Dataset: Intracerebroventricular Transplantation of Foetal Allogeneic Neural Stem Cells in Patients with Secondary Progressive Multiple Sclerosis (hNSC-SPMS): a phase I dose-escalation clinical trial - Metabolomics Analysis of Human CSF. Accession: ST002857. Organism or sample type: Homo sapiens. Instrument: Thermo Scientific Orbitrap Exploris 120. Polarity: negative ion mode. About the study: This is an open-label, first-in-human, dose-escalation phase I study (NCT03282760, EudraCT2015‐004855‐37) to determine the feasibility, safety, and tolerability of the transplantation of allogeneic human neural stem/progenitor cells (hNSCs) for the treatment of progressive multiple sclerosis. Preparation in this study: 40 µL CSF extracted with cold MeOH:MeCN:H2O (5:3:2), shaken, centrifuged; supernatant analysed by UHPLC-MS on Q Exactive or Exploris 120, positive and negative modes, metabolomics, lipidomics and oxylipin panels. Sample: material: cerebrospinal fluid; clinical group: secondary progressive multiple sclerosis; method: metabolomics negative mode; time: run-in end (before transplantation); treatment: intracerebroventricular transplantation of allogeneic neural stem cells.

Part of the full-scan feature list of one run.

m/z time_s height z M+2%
221.155 132 1.1e5 - -
618.485 132 1.1e5 - -
732.066 132 9.6e4 - -
449.294 133 7.8e5 - -
311.063 133 6.8e5 - -
535.403 133 2.4e5 - -
434.991 133 1.7e5 - -
342.178 133 1.7e5 - -
939.161 133 1.7e5 - -
343.267 133 1.6e5 - -
823.115 133 1.5e5 - -
387.097 133 9.2e4 - -
149.945 133 8.9e4 - -
797.126 133 7.5e4 - -
228.991 133 7.4e4 - -
517.046 133 7.0e5 1 65
241.181 133 6.9e5 - -
301.006 133 3.7e5 - -
279.197 133 2.3e5 - -
129.056 133 1.5e5 - -
372.294 133 1.3e5 - -
201.957 133 1.2e5 - -
446.242 133 1.2e5 - -
341.197 133 1.1e5 - -
227.005 133 9.8e4 - -
163.040 133 7.9e4 - -
449.043 133 1.4e6 - -
255.233 133 1.2e6 - -
431.033 133 1.2e6 - -
117.929 133 1.1e6 - -
391.019 133 1.1e6 1 -
463.059 133 5.4e5 1 -
520.394 133 4.9e5 - -
377.004 133 3.3e5 - -
426.187 133 3.0e5 - -
385.260 133 2.8e5 - -
318.980 133 2.2e5 - -
307.200 133 2.0e5 - -
617.482 133 1.7e5 - -
303.020 133 1.6e5 - -
